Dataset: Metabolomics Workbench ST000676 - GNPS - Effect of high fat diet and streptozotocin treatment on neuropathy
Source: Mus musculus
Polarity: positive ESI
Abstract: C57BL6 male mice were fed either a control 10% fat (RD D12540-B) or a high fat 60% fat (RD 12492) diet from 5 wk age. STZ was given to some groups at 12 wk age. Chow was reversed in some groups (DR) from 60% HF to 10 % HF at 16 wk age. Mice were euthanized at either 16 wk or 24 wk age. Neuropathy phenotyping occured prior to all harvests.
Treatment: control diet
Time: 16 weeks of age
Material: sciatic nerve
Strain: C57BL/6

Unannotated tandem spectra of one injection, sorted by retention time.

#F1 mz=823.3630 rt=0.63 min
strong (>30%): 437.193 823.365
medium (5-30%): 409.161

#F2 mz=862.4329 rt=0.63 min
strong (>30%): 415.209 432.238 862.440
medium (5-30%): 431.207 448.229 297.135 119.084
weak (<5%): 135.083 397.206

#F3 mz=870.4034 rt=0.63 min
strong (>30%): 455.169 456.172 454.171
medium (5-30%): 453.168

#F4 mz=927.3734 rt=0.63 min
strong (>30%): 513.179 927.382
medium (5-30%): 867.367 453.161

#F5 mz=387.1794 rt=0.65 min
strong (>30%): 331.131 105.071 175.015
medium (5-30%): 121.065 275.070 267.124 231.078
weak (<5%): 281.100 133.064 147.064

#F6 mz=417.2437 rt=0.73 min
strong (>30%): 119.086 120.089
medium (5-30%): 121.092 135.080 136.083 283.145
weak (<5%): 282.143 137.087 107.086

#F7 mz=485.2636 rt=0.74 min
strong (>30%): 485.266 71.062
weak (<5%): 468.372 283.178 328.206

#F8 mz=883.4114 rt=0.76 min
strong (>30%): 469.217 883.419 437.192
medium (5-30%): 453.167
weak (<5%): 468.184

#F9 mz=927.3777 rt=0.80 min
strong (>30%): 513.178 927.377 867.361
medium (5-30%): 453.159

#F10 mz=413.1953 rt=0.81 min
strong (>30%): 133.065 413.199 279.123
medium (5-30%): 263.129 115.074 396.299 395.186 111.044 107.088 199.114 227.107
weak (<5%): 105.072 135.078 129.058 119.085

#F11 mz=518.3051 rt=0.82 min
strong (>30%): 415.212 518.306 501.285 119.086
medium (5-30%): 135.083 281.134
weak (<5%): 103.087 104.074

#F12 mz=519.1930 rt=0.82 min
strong (>30%): 437.193
medium (5-30%): 519.193 459.175 416.213
weak (<5%): 502.291

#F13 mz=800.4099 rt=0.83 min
strong (>30%): 415.211 369.180 800.411 386.210 432.239
medium (5-30%): 119.086 313.119 281.138

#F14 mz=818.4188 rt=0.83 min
strong (>30%): 387.195 415.211 404.219 818.416
medium (5-30%): 633.581 432.239 331.134 416.220
weak (<5%): 252.130 281.143 417.219 386.214 403.223 758.413 251.133 119.089

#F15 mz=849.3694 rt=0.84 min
strong (>30%): 435.174 849.379 437.192 416.215 417.217
medium (5-30%): 415.211 418.220 433.241 434.245 435.241 432.232 119.086
weak (<5%): 453.159

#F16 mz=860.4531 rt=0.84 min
strong (>30%): 429.226 446.256
medium (5-30%): 860.449 415.213 675.627 432.232 133.101
weak (<5%): 119.086 295.136 474.286 453.163 432.252

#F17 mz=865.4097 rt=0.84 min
strong (>30%): 451.209 865.407
medium (5-30%): 437.192 453.166

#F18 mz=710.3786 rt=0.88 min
strong (>30%): 415.210
medium (5-30%): 432.237 119.086 281.139 279.160 710.383
weak (<5%): 135.080

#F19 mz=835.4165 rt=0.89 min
strong (>30%): 421.213 437.191
weak (<5%): 420.195

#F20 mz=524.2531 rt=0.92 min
strong (>30%): 451.163
medium (5-30%): 524.253 395.098 331.128 433.149 507.224 387.190
weak (<5%): 377.092

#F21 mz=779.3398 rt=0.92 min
strong (>30%): 437.193 365.133 779.337

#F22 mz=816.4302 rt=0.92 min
strong (>30%): 415.210 251.126 816.421 432.237 385.204 402.229
medium (5-30%): 439.246 631.582 119.085 281.136 474.281 419.181 416.242 397.197 263.130 133.064
weak (<5%): 474.310 420.187

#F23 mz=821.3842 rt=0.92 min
strong (>30%): 437.192 407.181 821.379
medium (5-30%): 479.247
weak (<5%): 453.171

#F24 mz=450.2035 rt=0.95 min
strong (>30%): 433.177 450.209 119.087
medium (5-30%): 349.098
weak (<5%): 405.156 135.081

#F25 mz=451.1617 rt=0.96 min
strong (>30%): 451.162
medium (5-30%): 395.100 434.179 331.131 377.092 433.162 387.194
weak (<5%): 119.086 175.015 120.089 275.070 339.041 165.034 313.116 231.078 173.077 321.038 369.174

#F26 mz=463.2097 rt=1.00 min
strong (>30%): 463.208
medium (5-30%): 59.063 446.125 433.194 381.104
weak (<5%): 342.024 430.076 418.219 446.105 422.171 403.219 119.086 257.043 353.183 120.087 445.269 365.140 428.225

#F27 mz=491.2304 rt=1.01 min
strong (>30%): 491.231
medium (5-30%): 59.063
weak (<5%): 283.090 340.196 310.897 409.183 432.227 365.128

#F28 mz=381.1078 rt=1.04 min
strong (>30%): 381.107 102.128
medium (5-30%): 364.306 103.131 363.326 59.064 186.130 321.239
weak (<5%): 260.953 103.126 60.086 154.926 302.967 184.109 345.242 321.125

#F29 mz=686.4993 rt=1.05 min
strong (>30%): 686.506 230.249
medium (5-30%): 408.170 407.175 408.187 272.257 408.203 391.303 391.276 669.363 211.202 544.058 407.196
weak (<5%): 149.024 544.404

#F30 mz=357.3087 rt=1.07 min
strong (>30%): 357.310 59.064 284.112 340.174
medium (5-30%): 322.240 228.046 256.961 296.969 340.373 227.045 340.250 341.090
weak (<5%): 322.274 304.232 286.226 148.083 88.112 220.125
